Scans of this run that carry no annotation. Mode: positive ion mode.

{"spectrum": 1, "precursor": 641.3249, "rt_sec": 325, "Mz": [180.1004, 224.0649, 225.0678, 337.1493, 338.1534, 349.1483, 355.1599, 496.2423, 621.3232, 641.3313], "intensity": [16, 62, 15, 100, 32, 23, 16, 14, 37, 45]}

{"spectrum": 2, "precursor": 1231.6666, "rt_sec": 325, "Mz": [315.1776, 619.3479, 635.3193, 636.3271, 639.3149, 641.3425, 1231.6725], "intensity": [7, 20, 13, 6, 5, 12, 100]}

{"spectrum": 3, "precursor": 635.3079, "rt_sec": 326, "Mz": [180.1012, 331.1315, 349.1428, 361.1444, 367.1539, 368.1529, 456.2180, 510.2277, 511.2324, 635.3110], "intensity": [15, 33, 55, 13, 100, 11, 25, 50, 21, 22]}

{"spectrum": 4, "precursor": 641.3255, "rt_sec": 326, "Mz": [180.0972, 212.0645, 224.0653, 315.1665, 337.1501, 338.1495, 349.1485, 355.1564, 621.3229, 641.3289], "intensity": [15, 19, 95, 20, 100, 23, 35, 32, 29, 59]}

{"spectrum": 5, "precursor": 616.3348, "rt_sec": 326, "Mz": [180.1001, 181.1016, 202.0833, 203.0813, 305.1845, 315.1669, 316.1697, 327.1673, 328.1721, 510.2274], "intensity": [20, 3, 17, 2, 9, 100, 13, 47, 6, 5]}

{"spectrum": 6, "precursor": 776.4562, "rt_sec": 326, "Mz": [180.1004, 181.1022, 305.1808, 306.1887, 359.1969, 360.1952, 484.2799, 485.2844, 486.2878, 587.6740], "intensity": [77, 7, 8, 5, 6, 5, 100, 23, 6, 4]}

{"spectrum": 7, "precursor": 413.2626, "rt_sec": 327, "Mz": [97.9902, 107.0830, 151.0757, 180.0998, 236.8425, 239.0583, 411.2418, 413.2663], "intensity": [6, 6, 6, 6, 5, 7, 13, 100]}

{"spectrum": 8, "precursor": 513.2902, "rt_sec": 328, "Mz": [180.1008, 367.1522, 429.2269, 447.2406, 449.2576, 465.2524, 466.2596, 467.2667, 493.2455, 494.2487], "intensity": [26, 13, 17, 28, 8, 100, 19, 13, 11, 8]}

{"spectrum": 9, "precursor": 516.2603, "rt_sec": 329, "Mz": [413.2404, 429.2278, 430.2278, 431.2449, 447.2401, 448.2494, 449.2570, 465.2512, 466.2562, 467.2671], "intensity": [18, 19, 11, 25, 36, 13, 31, 100, 36, 17]}

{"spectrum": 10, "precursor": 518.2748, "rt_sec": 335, "Mz": [395.2271, 396.2263, 413.2359, 414.2429, 415.2450, 431.2465, 432.2465, 449.2565, 450.2617, 467.2660], "intensity": [18, 6, 72, 13, 5, 100, 27, 66, 20, 5]}

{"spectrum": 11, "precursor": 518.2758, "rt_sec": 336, "Mz": [395.2262, 396.2333, 413.2348, 414.2411, 415.2368, 431.2425, 432.2497, 449.2575, 450.2601, 467.2674], "intensity": [15, 10, 89, 10, 8, 100, 31, 75, 24, 15]}

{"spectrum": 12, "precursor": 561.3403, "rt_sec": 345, "Mz": [123.1154, 145.1103, 427.2348, 497.3272, 515.3280, 525.3300, 535.3428, 543.3393, 544.3438, 561.3451], "intensity": [4, 4, 5, 10, 9, 7, 4, 28, 18, 100]}

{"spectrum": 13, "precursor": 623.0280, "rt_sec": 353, "Mz": [393.9688, 413.9754, 415.9722, 455.9880, 475.9930, 477.9896, 540.0062, 541.0056, 558.0179, 623.0320], "intensity": [17, 14, 22, 14, 19, 42, 94, 12, 26, 100]}

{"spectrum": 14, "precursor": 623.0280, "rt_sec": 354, "Mz": [331.9524, 393.9717, 413.9775, 415.9687, 455.9885, 475.9950, 477.9910, 540.0065, 558.0167, 623.0336], "intensity": [9, 14, 12, 11, 20, 18, 33, 90, 32, 100]}

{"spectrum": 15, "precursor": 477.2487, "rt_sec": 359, "Mz": [395.2283, 396.2278, 413.2391, 414.2379, 415.2772, 431.2456, 432.2476, 449.2580, 450.2607, 467.2715], "intensity": [33, 11, 59, 11, 30, 100, 33, 67, 29, 16]}

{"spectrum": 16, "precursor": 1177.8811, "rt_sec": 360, "Mz": [357.2783, 358.2820, 375.2892, 376.2920, 393.2993, 767.5831, 768.5850, 785.5939, 786.5970, 787.6011], "intensity": [100, 23, 49, 12, 8, 11, 6, 100, 51, 15]}

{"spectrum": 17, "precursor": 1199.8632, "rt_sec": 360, "Mz": [413.2661, 415.2818, 416.2848, 433.2924, 434.2943, 608.4186, 807.5758, 808.5792, 809.5821, 810.5875], "intensity": [5, 68, 17, 11, 3, 3, 100, 51, 15, 3]}

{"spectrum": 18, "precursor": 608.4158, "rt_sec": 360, "Mz": [339.2682, 357.2777, 358.2824, 403.2684, 411.2657, 412.2709, 431.2481, 449.2553, 467.2643, 608.4164], "intensity": [5, 100, 28, 5, 5, 9, 4, 8, 4, 6]}

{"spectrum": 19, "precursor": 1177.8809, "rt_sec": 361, "Mz": [357.2784, 358.2816, 375.2889, 376.2929, 393.3021, 767.5842, 768.5912, 785.5920, 786.5969, 787.6034], "intensity": [100, 29, 45, 12, 8, 10, 6, 90, 54, 12]}

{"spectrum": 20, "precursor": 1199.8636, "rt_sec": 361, "Mz": [413.2680, 414.2656, 415.2820, 416.2868, 433.2905, 805.5586, 807.5737, 808.5790, 809.5779, 810.5872], "intensity": [26, 5, 77, 18, 11, 8, 100, 55, 18, 4]}

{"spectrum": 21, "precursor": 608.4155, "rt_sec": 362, "Mz": [339.2710, 357.2781, 358.2824, 402.2634, 410.2576, 411.2654, 412.2730, 447.2437, 599.4160, 608.4185], "intensity": [6, 100, 25, 7, 5, 11, 9, 6, 5, 6]}

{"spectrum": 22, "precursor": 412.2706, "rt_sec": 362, "Mz": [161.1318, 195.1354, 215.1790, 238.2542, 247.1678, 275.2026, 321.2560, 339.2667, 357.2780, 358.2828], "intensity": [5, 6, 8, 5, 6, 6, 5, 7, 100, 24]}

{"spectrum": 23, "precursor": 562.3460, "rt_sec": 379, "Mz": [81.0697, 111.0428, 188.0661, 397.2798, 473.2874, 491.2775, 516.3624, 541.3279, 544.3361, 562.3511], "intensity": [5, 6, 7, 6, 9, 5, 5, 6, 6, 100]}

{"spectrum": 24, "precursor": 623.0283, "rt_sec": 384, "Mz": [393.9699, 413.9750, 415.9715, 455.9817, 475.9934, 477.9897, 540.0059, 541.0089, 558.0163, 623.0327], "intensity": [21, 11, 12, 13, 14, 38, 92, 14, 32, 100]}

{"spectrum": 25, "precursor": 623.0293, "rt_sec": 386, "Mz": [393.9704, 413.9768, 415.9738, 455.9858, 475.9895, 477.9907, 540.0047, 541.0085, 558.0171, 623.0347], "intensity": [20, 13, 11, 17, 14, 28, 100, 15, 35, 94]}

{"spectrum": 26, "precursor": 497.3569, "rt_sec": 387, "Mz": [107.0857, 162.1111, 167.9779, 184.0754, 407.1928, 437.2059, 476.8502, 477.3059, 485.8496, 497.3616], "intensity": [7, 7, 5, 12, 8, 6, 12, 7, 7, 100]}

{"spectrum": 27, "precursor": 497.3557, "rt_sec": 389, "Mz": [104.1057, 106.1133, 184.0728, 185.0735, 258.1085, 268.1672, 313.2731, 419.2574, 478.3239, 497.3561], "intensity": [22, 5, 100, 6, 5, 5, 11, 4, 5, 27]}

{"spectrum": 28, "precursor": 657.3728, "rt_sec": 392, "Mz": [187.0348, 493.3338, 520.2274, 657.3767], "intensity": [7, 16, 5, 100]}

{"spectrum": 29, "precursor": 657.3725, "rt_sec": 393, "Mz": [187.0354, 366.1664, 493.3279, 657.3751], "intensity": [6, 5, 5, 100]}

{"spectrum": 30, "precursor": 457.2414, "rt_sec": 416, "Mz": [165.0922, 397.2373, 398.2431, 415.2496, 416.2616, 433.2617, 434.2655, 435.2739, 451.2737, 452.2754], "intensity": [10, 85, 24, 97, 9, 96, 23, 13, 100, 23]}

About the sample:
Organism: Homo sapiens
MS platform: maXis
Study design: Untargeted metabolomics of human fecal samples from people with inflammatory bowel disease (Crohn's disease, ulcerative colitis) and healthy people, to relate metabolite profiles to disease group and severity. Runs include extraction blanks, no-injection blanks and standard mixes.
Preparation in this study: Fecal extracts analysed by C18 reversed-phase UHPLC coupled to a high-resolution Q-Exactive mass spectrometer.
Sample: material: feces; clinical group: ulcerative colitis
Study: IBD Severity Part 2 Human Samples
Repository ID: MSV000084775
